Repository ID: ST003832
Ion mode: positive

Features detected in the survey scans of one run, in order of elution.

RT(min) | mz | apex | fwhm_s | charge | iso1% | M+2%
8.66 | 228.099 | 8.4e4 | 59 | - | - | -
8.66 | 124.039 | 8.0e4 | 25 | - | - | -
8.66 | 111.019 | 7.8e4 | 16 | - | - | -
8.68 | 343.153 | 3.8e5 | 15 | - | - | -
8.68 | 402.132 | 2.7e5 | 16 | - | - | -
8.68 | 173.201 | 1.9e5 | 49 | - | - | -
8.68 | 376.175 | 9.2e4 | 24 | - | - | -
8.68 | 117.076 | 8.3e4 | 7 | - | - | -
8.68 | 71.072 | 7.5e4 | 12 | - | - | -
8.71 | 259.107 | 4.4e5 | 19 | - | - | -
8.71 | 132.026 | 4.4e5 | 10 | - | - | -
8.71 | 322.124 | 3.1e5 | 15 | - | - | -
8.71 | 394.134 | 2.7e5 | 16 | - | - | -
8.71 | 71.073 | 1.7e5 | 16 | - | - | -
8.71 | 187.070 | 1.4e5 | 13 | - | - | -
8.71 | 256.984 | 1.4e5 | 12 | - | - | -
8.71 | 237.169 | 9.7e4 | 18 | - | - | -
8.71 | 258.980 | 9.0e4 | 15 | - | - | -
8.71 | 165.033 | 7.5e4 | 12 | - | - | -
8.71 | 126.055 | 4.1e4 | 15 | - | - | -
8.73 | 132.107 | 3.4e5 | 10 | - | - | -
8.73 | 135.096 | 2.3e5 | 10 | - | - | -
8.73 | 176.092 | 1.9e5 | 22 | - | - | -
8.73 | 172.153 | 1.1e5 | 379 | - | - | -
8.73 | 241.154 | 9.2e4 | 12 | - | - | -
8.73 | 469.197 | 8.0e4 | 16 | - | - | -
8.76 | 366.131 | 8.0e4 | 7 | - | - | -
8.76 | 460.110 | 6.4e4 | 22 | - | - | -
8.78 | 258.220 | 3.4e5 | 19 | - | - | -
8.78 | 332.094 | 1.3e5 | 24 | - | - | -
8.78 | 461.358 | 1.1e5 | 28 | - | - | -
8.78 | 165.051 | 7.1e4 | 22 | - | - | -
8.78 | 424.114 | 6.9e4 | 6 | - | - | -
8.78 | 258.547 | 6.6e4 | 16 | - | - | -
8.78 | 515.212 | 6.0e4 | 10 | - | - | -
8.78 | 449.337 | 6.0e4 | 9 | - | - | -
8.78 | 457.303 | 3.9e4 | 18 | - | - | -
8.81 | 252.120 | 1.9e5 | 13 | - | - | -
8.81 | 98.984 | 1.7e5 | 10 | - | - | -
8.81 | 258.132 | 1.6e5 | 18 | - | - | -
8.81 | 257.995 | 1.3e5 | 10 | - | - | -
8.81 | 296.065 | 1.2e5 | 15 | - | - | -
8.81 | 123.040 | 1.2e5 | 25 | - | - | -
8.81 | 258.067 | 9.0e4 | 10 | - | - | -
8.81 | 258.155 | 8.6e4 | 10 | - | - | -
8.81 | 120.044 | 7.5e4 | 6 | - | - | -
8.81 | 488.235 | 3.5e4 | 7 | - | - | -
8.83 | 336.087 | 4.6e5 | 15 | - | - | -
8.83 | 499.216 | 4.5e5 | 15 | 1 | 26 | -
8.83 | 294.108 | 2.7e5 | 15 | - | - | -
8.83 | 175.072 | 2.4e5 | 15 | 1 | 20 | -
8.83 | 316.162 | 9.9e4 | 13 | - | - | -
8.83 | 258.140 | 9.6e4 | 4 | - | - | -
8.83 | 362.083 | 8.3e4 | 16 | - | - | -
8.83 | 176.080 | 8.0e4 | 10 | - | - | -
8.83 | 176.139 | 6.9e4 | 25 | - | - | -
8.83 | 412.117 | 6.8e4 | 7 | - | - | -
8.83 | 652.249 | 6.8e4 | 13 | - | - | -
8.83 | 308.133 | 5.8e4 | 13 | - | - | -
8.83 | 473.264 | 5.6e4 | 19 | - | - | -
8.83 | 414.064 | 5.5e4 | 9 | - | - | -
8.83 | 213.123 | 5.2e4 | 16 | - | - | -
8.83 | 110.289 | 5.1e4 | 10 | - | - | -
8.83 | 116.143 | 5.1e4 | 25 | - | - | -
8.83 | 142.086 | 5.1e4 | 10 | - | - | -
8.83 | 441.409 | 4.6e4 | 12 | - | - | -
8.86 | 105.110 | 2.0e5 | 60 | - | - | -
8.86 | 405.208 | 1.8e5 | 12 | - | - | -
8.86 | 284.106 | 1.3e5 | 15 | - | - | -
8.86 | 161.165 | 7.8e4 | 30 | - | - | -
8.86 | 312.120 | 7.5e4 | 10 | - | - | -
8.86 | 93.059 | 6.5e4 | 10 | - | - | -
8.86 | 347.058 | 5.8e4 | 7 | - | - | -
8.86 | 159.076 | 5.5e4 | 16 | - | - | -
8.86 | 165.033 | 5.3e4 | 10 | - | - | -
8.86 | 141.066 | 4.6e4 | 12 | - | - | -
8.86 | 314.107 | 4.5e4 | 12 | - | - | -
8.86 | 440.921 | 4.3e4 | 7 | - | - | -
8.86 | 221.018 | 4.2e4 | 10 | - | - | -
8.88 | 285.104 | 2.5e5 | 9 | - | - | -
8.88 | 165.081 | 1.0e5 | 12 | - | - | -
8.88 | 223.092 | 6.3e4 | 7 | - | - | -
8.88 | 301.099 | 6.1e4 | 7 | - | - | -
8.88 | 163.133 | 5.6e4 | 25 | - | - | -
8.88 | 721.505 | 5.0e4 | 16 | - | - | -
8.88 | 400.243 | 4.0e4 | 9 | - | - | -
8.88 | 84.064 | 3.8e4 | 19 | - | - | -
8.88 | 160.133 | 3.4e4 | 10 | - | - | -
8.91 | 190.097 | 7.3e4 | 15 | - | - | -
8.91 | 285.057 | 6.9e4 | 9 | - | - | -
8.91 | 227.102 | 6.1e4 | 7 | - | - | -
8.91 | 421.334 | 5.7e4 | 22 | - | - | -
8.91 | 150.027 | 5.3e4 | 16 | - | - | -
8.91 | 309.129 | 5.3e4 | 10 | - | - | -
8.91 | 217.129 | 4.5e4 | 9 | - | - | -
8.91 | 537.166 | 4.4e4 | 16 | - | - | -
8.91 | 126.066 | 3.6e4 | 19 | - | - | -
8.93 | 177.051 | 2.0e5 | 15 | - | - | -
8.93 | 119.045 | 1.8e5 | 13 | - | - | -
8.93 | 688.112 | 1.3e5 | 10 | - | - | -
